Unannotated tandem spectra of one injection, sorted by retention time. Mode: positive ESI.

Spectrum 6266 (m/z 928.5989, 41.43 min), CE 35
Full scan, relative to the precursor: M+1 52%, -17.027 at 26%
337.314 Th / 0.04
495.425 Th / 0.02
569.422 Th / 0.14
587.336 Th / 1.00
731.344 Th / 0.06

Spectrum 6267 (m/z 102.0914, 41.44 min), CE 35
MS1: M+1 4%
60.123 Th / 0.56
74.170 Th / 0.03
81.587 Th / 1.00
90.416 Th / 0.29

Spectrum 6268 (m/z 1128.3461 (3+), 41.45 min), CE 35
753.569 Th / 1.00
797.047 Th / 0.98
825.557 Th / 0.87
931.717 Th / 0.49
988.132 Th / 0.77
1023.693 Th / 0.66
1080.250 Th / 0.61
1172.228 Th / 0.34
1224.187 Th / 0.57
1408.472 Th / 0.51
1634.565 Th / 0.52
1733.569 Th / 0.81
1790.429 Th / 0.63
1877.722 Th / 0.42

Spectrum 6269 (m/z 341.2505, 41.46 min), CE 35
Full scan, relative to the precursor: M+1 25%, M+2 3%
231.130 Th / 0.03
247.269 Th / 0.05
305.299 Th / 0.02
323.264 Th / 1.00

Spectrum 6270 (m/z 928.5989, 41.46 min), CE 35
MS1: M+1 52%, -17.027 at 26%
261.158 Th / 0.11
507.211 Th / 0.09
569.602 Th / 0.13
570.294 Th / 0.19
587.579 Th / 1.00
588.602 Th / 0.50
648.399 Th / 0.09
667.023 Th / 0.11
702.891 Th / 0.11
732.226 Th / 0.09
749.510 Th / 0.09
756.270 Th / 0.07
855.342 Th / 0.09
911.028 Th / 0.31

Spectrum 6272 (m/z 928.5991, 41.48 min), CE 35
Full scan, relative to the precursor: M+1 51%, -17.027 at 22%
337.324 Th / 0.04
569.376 Th / 0.18
587.388 Th / 1.00
731.305 Th / 0.07

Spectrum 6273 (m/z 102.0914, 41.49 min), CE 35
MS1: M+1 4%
60.113 Th / 0.66
74.162 Th / 0.10
81.665 Th / 1.00
85.188 Th / 0.03
90.315 Th / 0.26

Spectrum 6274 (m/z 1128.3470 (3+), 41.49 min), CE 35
753.654 Th / 0.36
796.940 Th / 1.00
797.657 Th / 0.31
816.667 Th / 0.28
825.757 Th / 0.88
875.261 Th / 0.37
931.609 Th / 0.38
988.302 Th / 0.41
1023.644 Th / 0.41
1224.356 Th / 0.26
1408.373 Th / 0.43
1634.700 Th / 0.52
1733.590 Th / 0.38
1790.957 Th / 0.34

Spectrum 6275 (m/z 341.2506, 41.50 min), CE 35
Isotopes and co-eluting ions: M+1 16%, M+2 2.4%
121.055 Th / 0.03
135.160 Th / 0.04
161.134 Th / 0.03
217.170 Th / 0.03
231.235 Th / 0.02
245.287 Th / 0.02
247.269 Th / 0.06
299.195 Th / 0.02
305.270 Th / 0.03
323.266 Th / 1.00

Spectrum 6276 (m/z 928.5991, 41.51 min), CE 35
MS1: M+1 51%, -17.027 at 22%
297.246 Th / 0.13
475.056 Th / 0.11
486.593 Th / 0.18
569.318 Th / 0.29
570.671 Th / 0.11
587.380 Th / 0.87
588.462 Th / 1.00
778.981 Th / 0.16
788.437 Th / 0.12
792.714 Th / 0.24
845.663 Th / 0.22
897.106 Th / 0.15
910.855 Th / 0.12
911.549 Th / 0.19

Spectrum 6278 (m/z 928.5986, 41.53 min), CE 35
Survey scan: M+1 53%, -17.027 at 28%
337.320 Th / 0.04
569.384 Th / 0.17
587.349 Th / 1.00
730.812 Th / 0.02
731.442 Th / 0.05

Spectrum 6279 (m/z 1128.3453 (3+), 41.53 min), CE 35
753.518 Th / 0.34
797.177 Th / 1.00
825.718 Th / 0.52
875.222 Th / 0.40
931.768 Th / 0.39
988.222 Th / 0.63
1023.657 Th / 0.38
1080.255 Th / 0.55
1172.525 Th / 0.21
1408.404 Th / 0.44
1634.768 Th / 0.21
1733.716 Th / 0.36
1790.997 Th / 0.33
1877.735 Th / 0.21

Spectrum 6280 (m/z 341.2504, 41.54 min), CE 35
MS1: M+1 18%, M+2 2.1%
147.086 Th / 0.03
231.145 Th / 0.02
245.133 Th / 0.02
247.267 Th / 0.05
305.288 Th / 0.03
323.194 Th / 1.00

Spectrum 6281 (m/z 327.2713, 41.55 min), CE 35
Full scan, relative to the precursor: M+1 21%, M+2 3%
129.070 Th / 0.03
143.113 Th / 0.02
155.073 Th / 0.02
199.126 Th / 0.03
213.088 Th / 0.06
227.154 Th / 0.05
231.021 Th / 0.02
249.142 Th / 0.10
281.178 Th / 0.03
291.276 Th / 0.04
309.209 Th / 1.00

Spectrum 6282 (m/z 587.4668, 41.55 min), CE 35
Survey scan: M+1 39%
231.181 Th / 0.04
307.213 Th / 0.06
309.285 Th / 0.04
337.207 Th / 0.05
383.435 Th / 0.06
461.277 Th / 0.04
475.467 Th / 0.11
477.477 Th / 0.15
489.429 Th / 0.09
495.505 Th / 0.35
503.516 Th / 0.07
513.456 Th / 0.16
517.451 Th / 0.07
569.399 Th / 1.00

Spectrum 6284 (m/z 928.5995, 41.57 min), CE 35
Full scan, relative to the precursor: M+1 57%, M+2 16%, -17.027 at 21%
337.181 Th / 0.03
569.346 Th / 0.15
587.392 Th / 1.00
731.288 Th / 0.06

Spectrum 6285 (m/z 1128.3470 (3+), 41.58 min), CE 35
753.534 Th / 0.40
797.200 Th / 1.00
825.614 Th / 0.48
931.699 Th / 0.23
988.243 Th / 0.57
1023.833 Th / 0.46
1040.308 Th / 0.21
1080.332 Th / 0.35
1172.224 Th / 0.25
1224.310 Th / 0.22
1408.375 Th / 0.28
1634.578 Th / 0.28
1733.618 Th / 0.36
1790.670 Th / 0.39

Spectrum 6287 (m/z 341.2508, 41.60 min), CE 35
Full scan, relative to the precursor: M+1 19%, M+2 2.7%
121.150 Th / 0.04
135.144 Th / 0.05
149.179 Th / 0.04
217.103 Th / 0.02
305.307 Th / 0.04
323.180 Th / 1.00

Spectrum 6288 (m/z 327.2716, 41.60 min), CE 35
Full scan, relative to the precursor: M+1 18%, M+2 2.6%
129.134 Th / 0.04
143.170 Th / 0.02
213.167 Th / 0.07
227.105 Th / 0.05
249.176 Th / 0.10
281.064 Th / 0.02
291.347 Th / 0.03
309.248 Th / 1.00

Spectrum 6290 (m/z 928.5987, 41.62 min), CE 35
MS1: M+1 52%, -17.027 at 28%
337.223 Th / 0.03
495.451 Th / 0.03
569.411 Th / 0.18
587.387 Th / 1.00
731.207 Th / 0.05

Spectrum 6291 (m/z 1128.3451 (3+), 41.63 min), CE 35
753.594 Th / 0.42
797.133 Th / 1.00
825.628 Th / 0.59
875.181 Th / 0.37
931.697 Th / 0.33
988.208 Th / 0.43
1023.502 Th / 0.42
1080.237 Th / 0.42
1115.821 Th / 0.28
1337.288 Th / 0.31
1408.387 Th / 0.34
1634.543 Th / 0.44
1733.524 Th / 0.44
1790.452 Th / 0.31

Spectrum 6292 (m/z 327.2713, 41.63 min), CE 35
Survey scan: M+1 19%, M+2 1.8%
143.109 Th / 0.03
155.195 Th / 0.03
186.150 Th / 0.20
213.166 Th / 0.07
227.063 Th / 0.04
291.210 Th / 0.03
309.124 Th / 1.00

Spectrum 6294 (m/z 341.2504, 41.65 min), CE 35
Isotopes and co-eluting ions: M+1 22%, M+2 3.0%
217.209 Th / 0.02
305.276 Th / 0.03
323.269 Th / 1.00

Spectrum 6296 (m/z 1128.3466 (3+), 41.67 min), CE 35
753.447 Th / 0.35
754.170 Th / 0.30
797.109 Th / 1.00
797.742 Th / 0.53
825.844 Th / 0.74
875.387 Th / 0.38
931.835 Th / 0.52
988.352 Th / 0.64
1023.924 Th / 0.60
1080.469 Th / 0.53
1224.304 Th / 0.29
1408.398 Th / 0.29
1733.684 Th / 0.35
1790.855 Th / 0.36

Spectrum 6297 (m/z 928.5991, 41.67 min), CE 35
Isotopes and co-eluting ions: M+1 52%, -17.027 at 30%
307.360 Th / 0.09
337.241 Th / 0.19
403.727 Th / 0.09
586.884 Th / 0.18
587.594 Th / 1.00
615.763 Th / 0.11
713.909 Th / 0.14
766.474 Th / 0.10
783.596 Th / 0.10
838.378 Th / 0.09
861.882 Th / 0.11
890.518 Th / 0.10
909.567 Th / 0.38
910.332 Th / 0.19

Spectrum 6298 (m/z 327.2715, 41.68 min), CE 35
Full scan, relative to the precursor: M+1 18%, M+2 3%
111.025 Th / 0.02
129.144 Th / 0.03
143.043 Th / 0.04
155.198 Th / 0.03
186.217 Th / 0.11
199.023 Th / 0.02
213.184 Th / 0.06
227.193 Th / 0.05
249.095 Th / 0.08
281.033 Th / 0.02
291.275 Th / 0.04
295.113 Th / 0.02
309.182 Th / 1.00

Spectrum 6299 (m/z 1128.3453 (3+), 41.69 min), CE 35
753.701 Th / 0.35
797.275 Th / 1.00
825.863 Th / 0.52
875.251 Th / 0.26
988.063 Th / 0.28
988.762 Th / 0.28
1024.167 Th / 0.28
1080.760 Th / 0.26
1172.480 Th / 0.22
1408.338 Th / 0.25
1634.507 Th / 0.20
1733.588 Th / 0.33
1734.454 Th / 0.21
1791.640 Th / 0.21

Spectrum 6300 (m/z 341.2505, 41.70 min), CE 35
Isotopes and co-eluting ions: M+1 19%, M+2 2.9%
121.074 Th / 0.04
135.114 Th / 0.04
149.156 Th / 0.02
217.155 Th / 0.03
231.132 Th / 0.03
247.190 Th / 0.05
305.227 Th / 0.03
323.256 Th / 1.00

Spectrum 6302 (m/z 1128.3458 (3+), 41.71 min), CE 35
753.769 Th / 0.77
797.048 Th / 0.98
797.734 Th / 1.00
825.832 Th / 1.00
931.868 Th / 0.47
988.353 Th / 0.70
1023.887 Th / 0.54
1080.758 Th / 0.48
1172.904 Th / 0.28
1408.226 Th / 0.31
1733.546 Th / 0.33
1734.694 Th / 0.31
1790.802 Th / 0.34
1791.722 Th / 0.34

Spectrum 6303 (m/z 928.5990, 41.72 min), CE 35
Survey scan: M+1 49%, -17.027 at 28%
475.416 Th / 0.08
489.745 Th / 0.12
495.565 Th / 0.06
569.552 Th / 0.18
587.591 Th / 1.00
629.548 Th / 0.11
695.505 Th / 0.13
766.274 Th / 0.04
768.772 Th / 0.11
777.549 Th / 0.05
804.548 Th / 0.07
828.842 Th / 0.19
909.309 Th / 0.12
910.148 Th / 0.32

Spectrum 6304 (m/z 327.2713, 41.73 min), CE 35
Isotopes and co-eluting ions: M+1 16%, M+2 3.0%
129.075 Th / 0.04
143.020 Th / 0.03
155.163 Th / 0.02
213.116 Th / 0.06
227.165 Th / 0.06
281.238 Th / 0.03
291.219 Th / 0.03
295.074 Th / 0.03
309.283 Th / 1.00

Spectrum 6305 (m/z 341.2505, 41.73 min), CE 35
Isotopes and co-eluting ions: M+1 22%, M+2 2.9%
121.107 Th / 0.03
135.139 Th / 0.04
217.107 Th / 0.03
231.157 Th / 0.02
245.256 Th / 0.02
247.231 Th / 0.06
305.175 Th / 0.02
323.239 Th / 1.00

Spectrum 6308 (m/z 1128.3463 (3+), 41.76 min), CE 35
753.461 Th / 0.23
754.261 Th / 0.31
797.316 Th / 1.00
798.235 Th / 0.22
825.820 Th / 0.50
875.290 Th / 0.21
931.786 Th / 0.32
988.118 Th / 0.23
988.778 Th / 0.32
1024.281 Th / 0.27
1080.480 Th / 0.39
1172.813 Th / 0.21
1790.620 Th / 0.28
1791.556 Th / 0.24

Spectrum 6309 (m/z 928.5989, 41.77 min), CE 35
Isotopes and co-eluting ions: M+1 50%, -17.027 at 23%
429.426 Th / 0.08
431.654 Th / 0.07
495.159 Th / 0.09
569.369 Th / 0.35
587.443 Th / 1.00
684.261 Th / 0.10
731.293 Th / 0.10
732.076 Th / 0.10
736.433 Th / 0.08
749.217 Th / 0.06
766.579 Th / 0.07
782.682 Th / 0.09
891.726 Th / 0.08
909.542 Th / 0.08

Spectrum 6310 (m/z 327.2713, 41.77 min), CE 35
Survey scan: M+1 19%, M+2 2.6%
97.015 Th / 0.02
129.013 Th / 0.04
143.156 Th / 0.03
155.064 Th / 0.03
213.079 Th / 0.06
227.106 Th / 0.07
249.154 Th / 0.09
281.054 Th / 0.04
291.236 Th / 0.04
295.010 Th / 0.02
309.176 Th / 1.00

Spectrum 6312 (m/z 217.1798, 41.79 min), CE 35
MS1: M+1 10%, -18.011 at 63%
96.957 Th / 0.02
97.986 Th / 0.03
105.065 Th / 0.06
135.093 Th / 0.10
147.115 Th / 0.07
159.144 Th / 0.03
161.118 Th / 0.15
171.043 Th / 0.12
172.864 Th / 0.08
174.160 Th / 0.07
175.171 Th / 0.18
176.131 Th / 0.10
189.213 Th / 0.10
199.147 Th / 1.00

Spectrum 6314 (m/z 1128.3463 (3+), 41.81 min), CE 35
753.544 Th / 0.25
754.237 Th / 0.23
797.286 Th / 1.00
798.323 Th / 0.26
825.586 Th / 0.28
826.333 Th / 0.36
931.871 Th / 0.43
988.303 Th / 0.31
988.919 Th / 0.25
1024.200 Th / 0.28
1080.411 Th / 0.32
1172.563 Th / 0.21
1734.617 Th / 0.24
1790.655 Th / 0.29

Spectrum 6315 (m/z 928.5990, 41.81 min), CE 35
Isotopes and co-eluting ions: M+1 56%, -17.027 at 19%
259.164 Th / 0.08
399.209 Th / 0.06
469.221 Th / 0.07
527.400 Th / 0.07
569.568 Th / 0.16
587.526 Th / 1.00
646.806 Th / 0.11
689.561 Th / 0.08
713.566 Th / 0.10
731.364 Th / 0.08
765.977 Th / 0.15
892.611 Th / 0.07
893.776 Th / 0.06
909.476 Th / 0.24

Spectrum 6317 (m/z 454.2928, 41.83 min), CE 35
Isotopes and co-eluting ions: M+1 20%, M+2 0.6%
313.318 Th / 0.59
393.088 Th / 0.04
436.171 Th / 1.00

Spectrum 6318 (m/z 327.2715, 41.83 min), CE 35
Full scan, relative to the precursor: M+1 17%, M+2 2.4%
129.121 Th / 0.04
199.149 Th / 0.02
213.110 Th / 0.06
227.161 Th / 0.04
249.154 Th / 0.08
291.253 Th / 0.05
309.124 Th / 1.00

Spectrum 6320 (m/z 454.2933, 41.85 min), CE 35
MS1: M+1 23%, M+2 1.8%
313.302 Th / 0.56
314.295 Th / 0.05
393.170 Th / 0.04
436.054 Th / 1.00
437.189 Th / 0.05

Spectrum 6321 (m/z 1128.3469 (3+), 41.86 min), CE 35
753.480 Th / 0.26
797.134 Th / 1.00
825.507 Th / 0.31
826.178 Th / 0.24
931.712 Th / 0.29
988.275 Th / 0.39
1023.627 Th / 0.29
1080.114 Th / 0.24
1224.346 Th / 0.20
1408.398 Th / 0.22
1521.371 Th / 0.23
1634.596 Th / 0.23
1733.560 Th / 0.31
1790.847 Th / 0.27

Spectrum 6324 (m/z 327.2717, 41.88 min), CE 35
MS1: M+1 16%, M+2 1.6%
129.162 Th / 0.03
143.120 Th / 0.03
154.955 Th / 0.03
213.162 Th / 0.05
227.093 Th / 0.04
249.199 Th / 0.08
280.964 Th / 0.04
291.161 Th / 0.04
309.275 Th / 1.00

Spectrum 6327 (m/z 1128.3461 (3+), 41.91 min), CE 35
753.518 Th / 0.40
796.955 Th / 1.00
825.546 Th / 0.53
931.592 Th / 0.50
988.115 Th / 0.51
1023.708 Th / 0.45
1080.126 Th / 0.40
1115.736 Th / 0.33
1224.073 Th / 0.26
1337.378 Th / 0.26
1408.251 Th / 0.46
1634.635 Th / 0.52
1733.652 Th / 0.42
1790.687 Th / 0.43

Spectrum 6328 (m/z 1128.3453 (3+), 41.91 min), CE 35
796.972 Th / 0.75
797.580 Th / 0.66
825.781 Th / 1.00
931.888 Th / 0.38
988.690 Th / 0.42
1023.648 Th / 0.42
1024.322 Th / 0.37
1080.496 Th / 0.47
1337.423 Th / 0.31
1634.557 Th / 0.36
1733.671 Th / 0.42
1734.697 Th / 0.41
1790.552 Th / 0.37
1791.558 Th / 0.41

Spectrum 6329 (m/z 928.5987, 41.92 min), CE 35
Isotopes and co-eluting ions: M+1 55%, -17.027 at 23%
356.182 Th / 0.07
495.228 Th / 0.08
569.418 Th / 0.07
587.330 Th / 1.00
592.311 Th / 0.10
598.105 Th / 0.09
621.325 Th / 0.11
675.153 Th / 0.09
691.828 Th / 0.09
759.463 Th / 0.15
766.476 Th / 0.07
900.554 Th / 0.09
909.601 Th / 0.26
910.821 Th / 0.09

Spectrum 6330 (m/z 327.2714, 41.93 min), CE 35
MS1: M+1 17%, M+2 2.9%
129.079 Th / 0.04
155.111 Th / 0.02
186.198 Th / 0.04
199.115 Th / 0.02
213.089 Th / 0.07
227.137 Th / 0.05
281.206 Th / 0.02
291.213 Th / 0.03
309.179 Th / 1.00

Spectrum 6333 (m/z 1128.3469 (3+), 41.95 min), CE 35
753.497 Th / 0.42
797.181 Th / 1.00
825.702 Th / 0.49
931.454 Th / 0.23
988.290 Th / 0.50
1023.823 Th / 0.51
1080.097 Th / 0.24
1115.719 Th / 0.20
1172.314 Th / 0.28
1224.268 Th / 0.28
1337.241 Th / 0.21
1408.346 Th / 0.22
1733.491 Th / 0.28
1790.413 Th / 0.27

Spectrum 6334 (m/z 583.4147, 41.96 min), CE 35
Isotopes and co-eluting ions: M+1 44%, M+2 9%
175.193 Th / 0.02
209.240 Th / 0.03
221.177 Th / 0.14
223.262 Th / 0.03
261.179 Th / 0.03
364.175 Th / 0.04
377.204 Th / 0.05
385.304 Th / 0.05
399.320 Th / 0.05
425.292 Th / 0.12
477.452 Th / 0.05
491.355 Th / 1.00
547.375 Th / 0.03
565.326 Th / 0.14

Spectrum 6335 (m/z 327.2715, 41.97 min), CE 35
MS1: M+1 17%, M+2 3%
129.077 Th / 0.04
143.145 Th / 0.03
155.071 Th / 0.03
213.142 Th / 0.06
227.223 Th / 0.04
249.291 Th / 0.08
281.161 Th / 0.03
291.300 Th / 0.05
309.178 Th / 1.00

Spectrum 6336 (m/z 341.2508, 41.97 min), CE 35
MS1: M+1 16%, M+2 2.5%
121.164 Th / 0.04
161.081 Th / 0.03
217.233 Th / 0.03
231.134 Th / 0.03
245.110 Th / 0.03
305.366 Th / 0.02
323.295 Th / 1.00

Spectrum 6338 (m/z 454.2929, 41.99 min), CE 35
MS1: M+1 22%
313.337 Th / 0.59
314.361 Th / 0.04
393.001 Th / 0.05
436.111 Th / 1.00
437.164 Th / 0.08

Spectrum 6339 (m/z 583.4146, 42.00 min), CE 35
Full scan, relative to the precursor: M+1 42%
175.214 Th / 0.02
221.117 Th / 0.12
223.251 Th / 0.02
287.162 Th / 0.02
364.393 Th / 0.04
375.445 Th / 0.04
377.148 Th / 0.07
385.365 Th / 0.05
399.363 Th / 0.03
425.381 Th / 0.10
477.371 Th / 0.06
491.374 Th / 1.00
547.320 Th / 0.03
565.415 Th / 0.17

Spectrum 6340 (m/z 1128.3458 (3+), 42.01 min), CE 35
753.638 Th / 1.00
796.963 Th / 0.90
825.544 Th / 0.64
931.716 Th / 0.57
988.220 Th / 0.99
1023.672 Th / 0.96
1080.167 Th / 0.41
1116.017 Th / 0.42
1337.464 Th / 0.44
1408.489 Th / 0.47
1634.667 Th / 0.47
1733.606 Th / 0.60
1790.575 Th / 0.50
1877.729 Th / 0.41

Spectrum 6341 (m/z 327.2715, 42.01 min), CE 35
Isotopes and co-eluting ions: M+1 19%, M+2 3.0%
129.120 Th / 0.04
143.164 Th / 0.02
155.042 Th / 0.02
169.101 Th / 0.02
199.189 Th / 0.03
213.247 Th / 0.06
227.199 Th / 0.05
249.281 Th / 0.08
281.176 Th / 0.03
291.260 Th / 0.05
309.186 Th / 1.00

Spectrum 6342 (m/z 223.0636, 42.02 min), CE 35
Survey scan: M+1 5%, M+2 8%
207.075 Th / 1.00
208.988 Th / 0.08

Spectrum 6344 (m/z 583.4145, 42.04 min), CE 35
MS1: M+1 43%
209.086 Th / 0.04
221.129 Th / 0.15
364.175 Th / 0.04
375.279 Th / 0.05
377.290 Th / 0.04
399.334 Th / 0.04
425.356 Th / 0.12
438.326 Th / 0.03
477.348 Th / 0.04
491.351 Th / 1.00
492.370 Th / 0.16
564.822 Th / 0.06
565.485 Th / 0.14
566.396 Th / 0.07

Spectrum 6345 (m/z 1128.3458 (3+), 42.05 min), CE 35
753.677 Th / 0.47
797.186 Th / 1.00
825.733 Th / 0.62
931.582 Th / 0.34
988.229 Th / 0.53
1023.782 Th / 0.44
1080.225 Th / 0.42
1115.894 Th / 0.28
1224.352 Th / 0.31
1408.358 Th / 0.27
1634.457 Th / 0.38
1733.616 Th / 0.42
1790.608 Th / 0.33
1877.729 Th / 0.29

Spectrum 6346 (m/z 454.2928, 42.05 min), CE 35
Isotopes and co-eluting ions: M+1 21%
393.124 Th / 0.05
436.109 Th / 1.00

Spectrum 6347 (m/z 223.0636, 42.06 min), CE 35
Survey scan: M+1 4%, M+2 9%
207.050 Th / 1.00
208.970 Th / 0.08

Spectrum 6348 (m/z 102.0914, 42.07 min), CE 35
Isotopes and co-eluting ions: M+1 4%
60.116 Th / 0.66
74.193 Th / 0.06
81.636 Th / 1.00
90.392 Th / 0.31

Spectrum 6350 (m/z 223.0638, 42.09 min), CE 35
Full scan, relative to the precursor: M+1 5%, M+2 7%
183.028 Th / 0.02
207.075 Th / 1.00
208.070 Th / 0.18
209.023 Th / 0.07

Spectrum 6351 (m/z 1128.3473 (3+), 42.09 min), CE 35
753.549 Th / 0.44
797.062 Th / 1.00
825.671 Th / 0.60
875.073 Th / 0.29
931.784 Th / 0.42
988.250 Th / 0.63
1023.752 Th / 0.57
1080.327 Th / 0.42
1224.215 Th / 0.36
1337.352 Th / 0.37
1408.488 Th / 0.34
1634.829 Th / 0.44
1733.619 Th / 0.37
1790.611 Th / 0.43

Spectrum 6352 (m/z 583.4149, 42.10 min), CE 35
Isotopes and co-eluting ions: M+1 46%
209.211 Th / 0.02
221.145 Th / 0.11
247.227 Th / 0.03
359.200 Th / 0.03
364.328 Th / 0.04
375.333 Th / 0.03
377.226 Th / 0.04
385.395 Th / 0.03
399.371 Th / 0.04
425.377 Th / 0.10
477.436 Th / 0.06
491.374 Th / 1.00
547.355 Th / 0.03
565.332 Th / 0.18

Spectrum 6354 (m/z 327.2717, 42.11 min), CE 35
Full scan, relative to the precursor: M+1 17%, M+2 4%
129.125 Th / 0.04
143.047 Th / 0.04
155.057 Th / 0.03
199.250 Th / 0.02
213.062 Th / 0.07
227.116 Th / 0.04
244.987 Th / 0.02
281.178 Th / 0.04
291.278 Th / 0.03
299.316 Th / 0.02
308.744 Th / 0.14
309.368 Th / 1.00

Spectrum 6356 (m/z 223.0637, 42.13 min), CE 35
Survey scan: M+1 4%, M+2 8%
182.949 Th / 0.02
207.058 Th / 1.00
208.078 Th / 0.20
209.065 Th / 0.08

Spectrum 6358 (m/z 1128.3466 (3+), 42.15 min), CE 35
753.613 Th / 0.34
796.954 Th / 1.00
816.569 Th / 0.48
825.476 Th / 0.84
875.150 Th / 0.41
931.634 Th / 0.67
988.239 Th / 0.92
1080.094 Th / 0.39
1115.626 Th / 0.39
1337.280 Th / 0.36
1408.256 Th / 0.52
1634.739 Th / 0.45
1733.588 Th / 0.58
1790.472 Th / 0.49

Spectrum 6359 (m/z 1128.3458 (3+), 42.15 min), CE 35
753.714 Th / 0.61
797.064 Th / 1.00
797.672 Th / 0.71
825.691 Th / 0.75
931.882 Th / 0.57
988.661 Th / 0.51
1024.041 Th / 0.89
1080.439 Th / 0.70
1224.283 Th / 0.39
1635.438 Th / 0.34
1733.524 Th / 0.43
1734.609 Th / 0.35
1790.568 Th / 0.53
1791.681 Th / 0.47

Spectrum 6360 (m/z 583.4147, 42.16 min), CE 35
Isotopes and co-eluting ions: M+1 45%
203.145 Th / 0.03
209.157 Th / 0.03
221.187 Th / 0.12
247.157 Th / 0.03
364.331 Th / 0.03
375.233 Th / 0.03
377.303 Th / 0.03
385.409 Th / 0.03
399.353 Th / 0.03
425.430 Th / 0.09
477.273 Th / 0.05
491.443 Th / 1.00
509.393 Th / 0.03
565.321 Th / 0.17

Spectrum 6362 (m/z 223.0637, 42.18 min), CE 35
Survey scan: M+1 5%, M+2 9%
182.968 Th / 0.02
207.094 Th / 1.00
208.048 Th / 0.19
209.037 Th / 0.08

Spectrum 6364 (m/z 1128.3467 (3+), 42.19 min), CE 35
753.625 Th / 0.63
796.965 Th / 1.00
797.661 Th / 0.48
825.564 Th / 0.53
931.505 Th / 0.34
988.104 Th / 0.40
1023.800 Th / 0.70
1080.383 Th / 0.57
1115.955 Th / 0.54
1172.370 Th / 0.32
1337.433 Th / 0.31
1634.584 Th / 0.44
1733.541 Th / 0.63
1790.651 Th / 0.46

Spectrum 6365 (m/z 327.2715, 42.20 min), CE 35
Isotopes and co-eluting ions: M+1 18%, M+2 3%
129.044 Th / 0.03
131.051 Th / 0.02
143.018 Th / 0.04
155.117 Th / 0.02
169.117 Th / 0.02
183.089 Th / 0.02
199.229 Th / 0.02
213.189 Th / 0.05
227.143 Th / 0.06
249.168 Th / 0.07
281.227 Th / 0.02
291.318 Th / 0.04
309.141 Th / 1.00

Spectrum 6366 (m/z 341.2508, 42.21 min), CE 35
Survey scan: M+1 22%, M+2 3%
121.116 Th / 0.04
149.182 Th / 0.02
161.149 Th / 0.02
231.133 Th / 0.02
245.270 Th / 0.02
247.284 Th / 0.06
305.348 Th / 0.04
323.257 Th / 1.00

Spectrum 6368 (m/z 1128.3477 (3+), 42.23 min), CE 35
753.439 Th / 0.35
754.207 Th / 0.31
797.003 Th / 0.69
797.698 Th / 1.00
825.498 Th / 0.30
826.296 Th / 0.48
931.842 Th / 0.45
988.357 Th / 0.56
1023.892 Th / 0.51
1080.404 Th / 0.35
1408.428 Th / 0.29
1634.585 Th / 0.30
1790.608 Th / 0.46
1791.568 Th / 0.30

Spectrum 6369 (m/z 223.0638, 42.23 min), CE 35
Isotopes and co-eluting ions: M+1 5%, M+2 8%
207.095 Th / 1.00
209.072 Th / 0.07

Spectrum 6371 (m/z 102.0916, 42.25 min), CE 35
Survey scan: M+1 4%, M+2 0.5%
60.136 Th / 0.65
74.195 Th / 0.07
81.598 Th / 1.00
85.121 Th / 0.02
90.363 Th / 0.23

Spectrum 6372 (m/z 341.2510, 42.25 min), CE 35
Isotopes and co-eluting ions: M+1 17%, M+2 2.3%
135.134 Th / 0.06
147.175 Th / 0.03
161.090 Th / 0.02
231.169 Th / 0.02
245.279 Th / 0.02
247.259 Th / 0.07
305.287 Th / 0.03
323.283 Th / 1.00

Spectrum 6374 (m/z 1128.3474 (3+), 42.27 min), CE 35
753.518 Th / 0.28
754.218 Th / 0.19
797.235 Th / 1.00
825.452 Th / 0.26
826.187 Th / 0.30
932.165 Th / 0.26
988.313 Th / 0.43
1023.619 Th / 0.23
1024.314 Th / 0.27
1080.582 Th / 0.37
1337.445 Th / 0.20
1733.567 Th / 0.22
1790.606 Th / 0.28
1791.603 Th / 0.23

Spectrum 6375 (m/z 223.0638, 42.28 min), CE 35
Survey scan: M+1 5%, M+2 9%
207.090 Th / 1.00
209.045 Th / 0.07

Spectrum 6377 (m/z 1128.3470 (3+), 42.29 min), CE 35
753.744 Th / 0.68
797.010 Th / 1.00
797.678 Th / 0.71
825.729 Th / 0.80
931.610 Th / 0.33
988.150 Th / 0.35
988.812 Th / 0.40
1024.193 Th / 0.46
1080.471 Th / 0.56
1224.302 Th / 0.37
1634.487 Th / 0.41
1733.668 Th / 0.34
1734.535 Th / 0.34
1791.637 Th / 0.44

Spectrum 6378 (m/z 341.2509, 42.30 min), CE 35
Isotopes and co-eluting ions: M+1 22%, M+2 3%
135.179 Th / 0.04
147.067 Th / 0.03
149.174 Th / 0.02
245.268 Th / 0.02
305.291 Th / 0.03
323.232 Th / 1.00

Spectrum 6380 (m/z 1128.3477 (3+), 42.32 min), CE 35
753.481 Th / 0.23
754.258 Th / 0.17
797.282 Th / 1.00
825.535 Th / 0.26
826.331 Th / 0.30
931.965 Th / 0.34
988.353 Th / 0.36
1023.789 Th / 0.29
1080.454 Th / 0.28
1224.318 Th / 0.17
1337.387 Th / 0.18
1634.717 Th / 0.19
1733.568 Th / 0.21
1790.739 Th / 0.28

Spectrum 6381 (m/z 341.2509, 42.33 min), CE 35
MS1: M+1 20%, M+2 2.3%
121.152 Th / 0.04
135.178 Th / 0.04
147.071 Th / 0.03
149.149 Th / 0.02
231.135 Th / 0.02
245.241 Th / 0.02
305.160 Th / 0.03
323.272 Th / 1.00

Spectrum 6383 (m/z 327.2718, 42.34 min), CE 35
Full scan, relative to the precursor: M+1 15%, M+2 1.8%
129.084 Th / 0.03
143.122 Th / 0.03
155.136 Th / 0.04
213.138 Th / 0.06
227.139 Th / 0.06
249.131 Th / 0.07
281.163 Th / 0.03
291.201 Th / 0.03
309.258 Th / 1.00

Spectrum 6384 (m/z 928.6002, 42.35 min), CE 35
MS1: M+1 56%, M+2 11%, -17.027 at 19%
369.081 Th / 0.16
397.292 Th / 0.15
399.319 Th / 0.11
405.231 Th / 0.15
449.410 Th / 0.12
569.024 Th / 0.09
587.555 Th / 1.00
611.614 Th / 0.11
731.199 Th / 0.13
735.350 Th / 0.18
753.576 Th / 0.16
797.431 Th / 0.16
892.354 Th / 0.13
908.693 Th / 0.09

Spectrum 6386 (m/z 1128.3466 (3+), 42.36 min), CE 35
753.448 Th / 0.20
754.151 Th / 0.29
797.253 Th / 1.00
825.625 Th / 0.34
826.312 Th / 0.26
931.816 Th / 0.31
988.385 Th / 0.40
1023.950 Th / 0.36
1080.425 Th / 0.38
1409.613 Th / 0.17
1634.573 Th / 0.19
1733.575 Th / 0.20
1790.551 Th / 0.22
1791.547 Th / 0.21

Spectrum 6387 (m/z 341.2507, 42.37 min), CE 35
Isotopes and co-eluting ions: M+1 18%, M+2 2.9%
147.079 Th / 0.02
161.048 Th / 0.02
231.104 Th / 0.02
245.108 Th / 0.02
247.295 Th / 0.06
323.241 Th / 1.00

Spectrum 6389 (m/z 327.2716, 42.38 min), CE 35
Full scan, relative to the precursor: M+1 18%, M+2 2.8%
129.116 Th / 0.03
143.124 Th / 0.04
155.077 Th / 0.02
169.065 Th / 0.02
213.137 Th / 0.06
227.171 Th / 0.05
249.182 Th / 0.08
281.229 Th / 0.04
291.192 Th / 0.03
309.163 Th / 1.00

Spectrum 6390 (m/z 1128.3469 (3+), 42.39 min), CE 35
615.128 Th / 0.23
753.552 Th / 0.47
796.937 Th / 0.34
825.786 Th / 0.50
865.997 Th / 0.61
931.434 Th / 0.59
978.954 Th / 0.23
979.689 Th / 0.32
1039.862 Th / 0.23
1062.973 Th / 0.39
1337.071 Th / 0.25
1634.763 Th / 1.00
1733.474 Th / 0.24
1790.361 Th / 0.72

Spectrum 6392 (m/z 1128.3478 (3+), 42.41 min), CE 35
753.812 Th / 0.60
797.072 Th / 1.00
797.852 Th / 0.76
825.766 Th / 0.72
931.594 Th / 0.28
988.325 Th / 0.55
1023.546 Th / 0.31
1024.300 Th / 0.40
1080.431 Th / 0.57
1172.798 Th / 0.27
1224.308 Th / 0.29
1634.643 Th / 0.31
1734.594 Th / 0.28
1790.567 Th / 0.34

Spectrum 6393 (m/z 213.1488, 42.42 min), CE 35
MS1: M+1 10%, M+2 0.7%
181.103 Th / 1.00

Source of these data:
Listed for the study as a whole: Physcomitrium patens, blank sample
Instrument: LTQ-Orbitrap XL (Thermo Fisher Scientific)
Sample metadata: strain: Gransden; treatment: control; organism: Physcomitrium patens
Title: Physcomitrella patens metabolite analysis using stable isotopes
